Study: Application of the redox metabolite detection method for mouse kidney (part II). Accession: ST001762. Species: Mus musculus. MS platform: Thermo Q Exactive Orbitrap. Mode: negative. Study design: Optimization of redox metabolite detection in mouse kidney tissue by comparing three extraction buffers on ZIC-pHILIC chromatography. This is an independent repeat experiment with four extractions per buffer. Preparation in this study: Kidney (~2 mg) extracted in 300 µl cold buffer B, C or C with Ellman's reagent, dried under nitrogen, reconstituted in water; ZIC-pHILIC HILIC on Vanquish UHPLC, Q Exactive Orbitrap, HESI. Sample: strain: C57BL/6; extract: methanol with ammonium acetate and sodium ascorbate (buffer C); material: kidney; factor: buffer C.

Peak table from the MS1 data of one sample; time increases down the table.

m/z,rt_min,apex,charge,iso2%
217.119,7.63,9.2e4,-,-
226.938,7.63,9.2e4,-,-
334.059,7.63,9.1e4,-,-
167.971,7.63,8.9e4,-,-
400.155,7.63,7.7e4,1,-
287.973,7.63,7.4e4,-,-
347.976,7.63,7.3e4,-,-
80.917,7.66,4.0e5,-,-
78.919,7.66,3.9e5,-,-
189.052,7.66,3.3e5,-,-
272.089,7.66,2.6e5,-,-
378.049,7.66,2.4e5,1,-
116.983,7.66,1.7e5,-,-
362.987,7.66,1.6e5,-,-
141.067,7.66,1.6e5,-,-
234.062,7.66,1.6e5,-,-
302.007,7.66,1.4e5,-,-
173.017,7.66,1.4e5,-,-
271.949,7.66,1.3e5,-,-
204.015,7.66,1.3e5,-,-
191.989,7.66,1.2e5,-,-
440.068,7.66,1.2e5,-,-
222.044,7.66,1.1e5,-,-
273.146,7.66,8.9e4,-,-
447.101,7.66,8.3e4,-,-
418.184,7.66,8.0e4,-,-
96.977,7.68,2.8e5,-,-
344.976,7.68,2.1e5,-,-
373.063,7.68,2.0e5,-,-
86.025,7.68,2.0e5,-,-
300.009,7.68,1.6e5,-,-
380.065,7.68,1.6e5,-,-
589.076,7.68,1.3e5,-,-
164.057,7.68,1.1e5,-,-
377.084,7.68,8.5e4,-,-
160.025,7.68,7.8e4,-,-
125.900,7.68,7.5e4,-,-
345.027,7.70,6.8e5,-,-
376.050,7.70,5.4e5,1,-
362.054,7.70,4.1e5,-,-
362.042,7.70,2.5e5,-,-
287.052,7.70,2.4e5,-,-
372.079,7.70,2.1e5,-,-
359.024,7.70,2.1e5,-,-
432.082,7.70,1.9e5,-,-
175.061,7.70,1.7e5,-,-
354.068,7.70,1.5e5,-,-
124.988,7.70,1.4e5,-,-
173.001,7.70,1.3e5,-,-
370.063,7.70,9.9e4,-,-
132.019,7.70,9.6e4,-,-
163.017,7.73,4.1e5,-,-
144.111,7.73,1.2e5,-,-
164.981,7.73,1.2e5,-,-
325.054,7.73,8.2e4,-,-
336.062,7.73,7.2e4,-,-
359.048,7.75,5.5e5,1,22
266.999,7.75,4.9e5,-,-
381.049,7.75,2.5e5,-,-
266.002,7.75,1.8e5,-,-
378.998,7.75,1.7e5,-,-
377.060,7.75,1.7e5,-,-
344.031,7.75,1.5e5,-,-
377.034,7.75,1.3e5,1,-
155.108,7.75,1.3e5,-,-
178.815,7.75,1.0e5,-,-
346.031,7.75,9.8e4,-,-
182.964,7.75,9.7e4,-,-
354.040,7.75,8.0e4,-,-
424.056,7.75,7.4e4,-,-
371.066,7.75,7.2e4,-,-
277.086,7.78,3.5e5,1,-
247.994,7.78,3.0e5,-,-
133.014,7.78,2.8e5,-,-
337.048,7.78,2.5e5,-,-
185.007,7.78,2.5e5,-,-
93.035,7.78,2.1e5,-,-
159.078,7.78,2.0e5,-,-
319.079,7.78,1.4e5,-,-
562.065,7.78,1.3e5,-,-
535.053,7.78,1.1e5,-,-
239.060,7.78,7.4e4,-,-
336.074,7.78,7.4e4,-,-
325.042,7.78,7.4e4,-,-
351.141,7.80,2.2e5,-,-
332.147,7.80,1.2e5,-,-
537.155,7.80,8.3e4,-,-
315.034,7.80,8.3e4,-,-
492.158,7.80,7.9e4,-,-
256.059,7.82,2.4e5,1,40
249.991,7.82,8.8e4,-,-
384.116,7.83,5.2e5,1,-
400.110,7.83,1.9e5,1,-
228.009,7.83,1.8e5,-,-
533.131,7.83,1.1e5,-,-
446.991,7.83,1.0e5,1,-
395.045,7.83,1.0e5,-,-
330.131,7.83,9.7e4,-,-
431.031,7.83,9.1e4,-,-
222.765,7.83,7.5e4,-,-
284.268,7.83,7.2e4,-,-
220.983,7.85,5.3e5,-,-
154.999,7.85,5.2e5,-,-
369.014,7.85,4.8e5,1,-
356.056,7.85,4.4e5,1,-
353.036,7.85,3.2e5,-,-
128.983,7.85,2.0e5,-,-
247.094,7.85,1.5e5,-,-
288.145,7.85,1.5e5,1,-
353.054,7.85,1.4e5,-,-
254.034,7.85,1.2e5,-,-
141.017,7.85,1.1e5,-,-
352.053,7.85,1.0e5,-,-
333.058,7.85,9.2e4,-,-
489.166,7.85,8.7e4,-,-
230.968,7.85,7.9e4,-,-
229.000,7.85,7.5e4,-,-
409.100,7.85,7.3e4,-,-
242.115,7.87,8.2e4,-,-
226.012,7.88,5.3e5,-,-
124.988,7.88,1.5e5,-,-
249.025,7.88,1.4e5,-,-
103.007,7.88,1.2e5,-,-
278.942,7.88,8.7e4,-,-
152.996,7.88,8.6e4,-,-
323.026,7.88,7.9e4,-,-
365.013,7.90,1.2e5,-,-
160.098,7.90,3.5e5,-,-
365.084,7.90,2.8e5,-,-
510.144,7.90,1.5e5,1,-
262.130,7.90,1.3e5,-,-
171.067,7.90,1.0e5,-,-
406.998,7.90,9.5e4,-,-
414.541,7.90,9.3e4,-,-
344.075,7.90,7.7e4,-,-
197.808,7.93,5.9e5,-,-
73.030,7.93,5.5e5,-,-
488.163,7.93,5.2e5,-,-
195.811,7.93,4.1e5,-,-
329.073,7.93,3.6e5,-,-
210.983,7.93,2.8e5,-,-
199.805,7.93,2.3e5,-,-
336.062,7.93,2.3e5,-,-
341.019,7.93,2.2e5,-,-
255.032,7.93,2.0e5,-,-
189.021,7.93,1.8e5,-,-
222.981,7.93,1.8e5,-,-
272.054,7.93,1.7e5,-,-
291.053,7.93,1.1e5,-,-
364.041,7.93,1.0e5,-,-
230.072,7.93,1.0e5,-,-
279.029,7.93,1.0e5,-,-
371.094,7.93,9.0e4,-,-
414.072,7.93,9.0e4,-,-
136.863,7.93,9.0e4,-,-
494.092,7.93,8.6e4,-,-
359.099,7.93,8.4e4,-,-
294.083,7.95,1.6e5,-,-
97.973,7.95,1.3e5,-,-
168.018,7.95,1.1e5,-,-
246.109,7.95,1.0e5,-,-
333.069,7.95,9.5e4,-,-
163.018,7.97,7.5e5,-,-
403.556,7.97,5.1e5,2,-
135.024,7.97,3.5e5,-,-
220.119,7.97,1.6e5,-,-
385.110,7.97,1.4e5,-,-
263.058,7.97,1.2e5,-,-
357.180,7.97,1.1e5,-,-
352.125,7.97,1.1e5,-,-
211.001,7.97,1.0e5,-,-
432.083,7.97,9.9e4,-,-
256.030,7.97,8.6e4,-,-
414.540,7.97,8.3e4,-,-
547.146,7.97,7.9e4,1,-
299.062,8.00,6.1e5,1,-
296.135,8.00,2.7e5,-,-
808.122,8.00,2.4e5,-,-
303.059,8.00,1.7e5,1,-
145.051,8.00,1.2e5,-,-
254.034,8.00,1.2e5,-,-
223.028,8.00,8.9e4,-,-
185.155,8.00,8.7e4,-,-
339.075,8.00,7.9e4,-,-
460.168,8.00,7.8e4,-,-
255.365,8.00,7.3e4,-,-
163.019,8.02,5.7e5,-,-
135.025,8.02,5.3e5,-,-
135.035,8.02,4.4e5,-,-
321.044,8.02,4.0e5,-,-
145.008,8.02,2.8e5,-,-
419.091,8.02,2.8e5,1,37
317.032,8.02,2.0e5,-,-
325.041,8.02,1.2e5,-,-
516.157,8.02,1.0e5,-,-
257.114,8.02,1.0e5,-,-
344.035,8.02,8.6e4,-,-
234.062,8.02,7.5e4,-,-
208.986,8.05,7.4e5,-,-
254.698,8.05,5.6e5,-,-
